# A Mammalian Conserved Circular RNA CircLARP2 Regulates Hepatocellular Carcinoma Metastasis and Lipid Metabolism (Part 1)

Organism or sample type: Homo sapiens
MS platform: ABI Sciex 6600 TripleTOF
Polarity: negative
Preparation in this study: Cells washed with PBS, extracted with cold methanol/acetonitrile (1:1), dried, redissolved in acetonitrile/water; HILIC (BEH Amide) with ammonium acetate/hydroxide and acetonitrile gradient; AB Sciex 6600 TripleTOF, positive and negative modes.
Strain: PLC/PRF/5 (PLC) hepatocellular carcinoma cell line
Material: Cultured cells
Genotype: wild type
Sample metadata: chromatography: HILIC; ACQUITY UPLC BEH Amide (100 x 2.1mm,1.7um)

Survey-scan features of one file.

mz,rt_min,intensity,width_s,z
673.980,4.95,1.3e3,4,-
771.957,4.95,1.1e3,4,-
656.011,4.96,4.8e3,3,-
436.945,4.96,4.7e3,4,-
518.948,4.96,4.3e3,3,-
242.062,4.96,2.6e3,5,-
126.004,4.96,1.1e3,7,-
201.024,4.96,1.1e3,12,-
640.041,4.98,6.6e3,3,-
778.933,4.98,5.9e3,3,-
147.067,4.98,4.6e3,5,-
385.988,4.98,3.4e3,3,-
868.925,4.98,2.3e3,3,-
360.989,4.98,2.2e3,3,-
99.006,4.98,1.8e3,5,-
844.964,4.99,6.6e3,3,-
628.032,4.99,6.1e3,4,-
788.067,4.99,5.6e3,5,-
748.980,4.99,5.3e3,3,-
1008.974,4.99,4.0e3,3,-
770.950,4.99,3.6e3,3,-
934.949,4.99,3.5e3,3,-
792.052,4.99,3.2e3,5,-
726.016,4.99,3.2e3,3,-
804.050,4.99,2.9e3,3,-
534.015,4.99,2.9e3,5,-
466.027,4.99,2.1e3,5,-
707.074,4.99,2.0e3,3,-
548.038,4.99,1.3e3,5,-
733.012,5.00,7.7e3,7,1
452.020,5.00,6.0e3,4,-
710.045,5.00,5.9e3,3,-
370.019,5.00,5.9e3,4,-
918.973,5.00,5.3e3,4,-
1075.005,5.00,5.0e3,3,-
754.973,5.00,4.5e3,4,-
590.970,5.00,3.8e3,3,-
1157.001,5.00,3.1e3,3,-
328.984,5.00,3.0e3,6,-
344.071,5.00,2.9e3,6,-
426.073,5.00,2.4e3,5,-
652.001,5.00,2.2e3,3,-
1034.075,5.00,2.0e3,4,-
672.088,5.00,1.9e3,3,-
994.982,5.00,1.9e3,3,-
810.008,5.00,1.8e3,5,-
1173.989,5.00,1.1e3,6,-
836.975,5.01,6.6e3,4,-
896.026,5.01,6.2e3,5,-
858.085,5.01,3.6e3,7,-
616.024,5.01,3.3e3,5,-
1061.031,5.01,2.4e3,5,-
212.094,5.01,2.2e3,5,-
952.073,5.01,2.0e3,6,-
690.983,5.01,2.0e3,8,-
508.076,5.01,1.3e3,3,-
1051.052,5.01,1.3e3,5,-
1100.982,5.01,1.3e3,4,-
786.052,5.02,8.9e3,6,1
1141.030,5.02,8.4e3,5,1
776.073,5.02,6.6e3,5,-
299.006,5.02,3.7e3,11,-
773.101,5.02,3.0e3,4,-
362.980,5.02,2.5e3,5,-
503.092,5.02,2.1e3,5,-
836.092,5.02,2.0e3,6,-
884.039,5.02,2.0e3,6,-
898.007,5.02,1.6e3,3,-
966.035,5.02,1.5e3,3,-
754.094,5.02,1.4e3,5,-
458.100,5.02,1.2e3,5,-
1174.034,5.02,1.0e3,10,-
622.046,5.03,8.6e3,6,1
410.990,5.03,6.3e3,6,-
458.036,5.03,5.0e3,5,-
427.017,5.03,4.3e3,6,-
1032.062,5.03,3.6e3,5,-
373.005,5.03,3.3e3,8,-
712.041,5.03,2.6e3,7,-
381.007,5.03,2.6e3,11,-
705.063,5.03,2.3e3,5,-
777.064,5.03,2.1e3,3,-
1041.045,5.03,2.1e3,7,-
376.029,5.03,2.0e3,3,-
918.100,5.03,1.5e3,3,-
772.981,5.03,1.4e3,5,-
619.009,5.03,1.3e3,3,-
704.051,5.04,8.7e3,6,-
950.057,5.04,4.4e3,6,-
876.039,5.04,3.5e3,6,-
1114.064,5.04,2.8e3,6,-
417.117,5.04,2.4e3,3,-
1150.033,5.04,2.3e3,3,-
291.004,5.04,2.1e3,5,-
585.103,5.04,1.9e3,5,-
969.041,5.04,1.6e3,8,-
937.078,5.04,1.5e3,4,-
859.086,5.04,1.3e3,5,-
1033.038,5.04,1.3e3,5,-
672.067,5.04,1.0e3,7,-
1122.998,5.04,1.0e3,5,-
831.095,5.04,1.0e3,4,-
868.055,5.05,7.2e3,5,1
794.032,5.05,3.3e3,7,-
581.132,5.05,3.1e3,6,-
940.079,5.05,2.9e3,5,-
827.135,5.05,2.8e3,4,-
1196.071,5.05,2.5e3,6,1
363.075,5.05,2.1e3,4,-
991.139,5.05,1.8e3,3,-
1022.083,5.05,1.7e3,5,-
841.097,5.05,1.5e3,3,-
1153.582,5.05,1.3e3,5,2
1013.095,5.05,1.0e3,3,-
1104.043,5.05,1.0e3,5,-
1101.072,5.05,1.0e3,5,-
907.124,5.06,8.7e3,5,1
989.130,5.06,7.2e3,5,-
1153.137,5.06,4.7e3,5,1
1071.138,5.06,4.7e3,5,-
858.065,5.06,3.4e3,7,-
1040.043,5.06,3.0e3,7,-
745.130,5.06,2.6e3,5,-
880.167,5.06,2.3e3,3,-
630.034,5.06,1.9e3,8,-
1128.037,5.06,1.7e3,5,-
555.038,5.06,1.6e3,5,-
897.045,5.06,1.6e3,6,-
959.052,5.06,1.4e3,10,-
1104.079,5.06,1.3e3,4,-
1018.994,5.06,1.3e3,6,-
209.005,5.06,1.0e3,5,-
333.101,5.07,4.6e3,4,-
1193.573,5.07,4.4e3,4,-
1111.585,5.07,4.0e3,4,-
619.018,5.07,3.3e3,8,-
988.563,5.07,3.3e3,6,-
362.973,5.07,2.4e3,5,-
772.972,5.07,1.5e3,5,-
1167.049,5.07,1.4e3,3,-
1092.034,5.07,1.3e3,11,-
1060.986,5.07,1.3e3,8,-
702.019,5.07,1.1e3,5,-
1182.999,5.07,1.0e3,7,-
904.001,5.09,4.2e3,8,1
1070.564,5.09,3.3e3,6,-
1029.554,5.09,3.2e3,4,-
947.561,5.09,2.4e3,3,-
1092.047,5.09,2.0e3,4,-
1019.085,5.09,1.4e3,4,-
740.992,5.09,1.3e3,5,-
1123.064,5.09,1.2e3,6,-
777.078,5.09,1.1e3,3,-
610.985,5.09,1.1e3,10,-
492.988,5.10,5.0e3,8,-
783.016,5.10,2.4e3,8,-
1193.564,5.10,2.2e3,5,-
455.010,5.10,2.0e3,14,-
143.503,5.10,1.4e3,9,-
1096.023,5.10,1.0e3,5,-
390.024,5.11,5.4e3,6,-
463.015,5.11,3.1e3,5,-
1153.071,5.11,2.7e3,6,-
468.551,5.11,1.8e3,14,-
1014.049,5.11,1.3e3,5,-
1092.557,5.11,9.7e2,5,-
222.328,5.12,5.9e3,9,-
1167.090,5.12,5.4e3,4,-
211.003,5.12,4.1e3,6,-
555.045,5.12,2.7e3,3,-
865.033,5.12,2.1e3,9,-
632.039,5.12,1.8e3,12,-
362.979,5.12,1.6e3,5,-
947.016,5.12,1.1e3,5,-
549.302,5.13,8.5e3,15,-
467.563,5.13,6.6e3,4,-
457.006,5.13,2.4e3,5,-
801.061,5.13,1.7e3,14,-
709.026,5.13,1.6e3,5,-
955.047,5.13,1.2e3,5,-
1014.002,5.13,1.1e3,6,-
867.066,5.14,8.1e3,4,-
1112.078,5.14,7.5e3,5,1
786.061,5.14,3.3e3,5,-
801.046,5.14,2.7e3,6,-
386.814,5.14,2.3e3,17,-
987.017,5.14,1.6e3,9,-
1054.031,5.14,1.5e3,3,-
1182.980,5.14,1.1e3,8,-
444.974,5.14,1.0e3,4,-
457.045,5.15,7.3e3,5,1
970.039,5.15,7.1e3,3,-
479.031,5.15,5.0e3,5,-
1052.039,5.15,4.2e3,5,-
1036.562,5.15,3.8e3,3,-
1195.081,5.15,3.0e3,5,-
1141.041,5.15,3.0e3,6,-
1179.710,5.15,2.8e3,3,-
701.015,5.15,2.8e3,12,-
1128.062,5.15,2.8e3,7,-
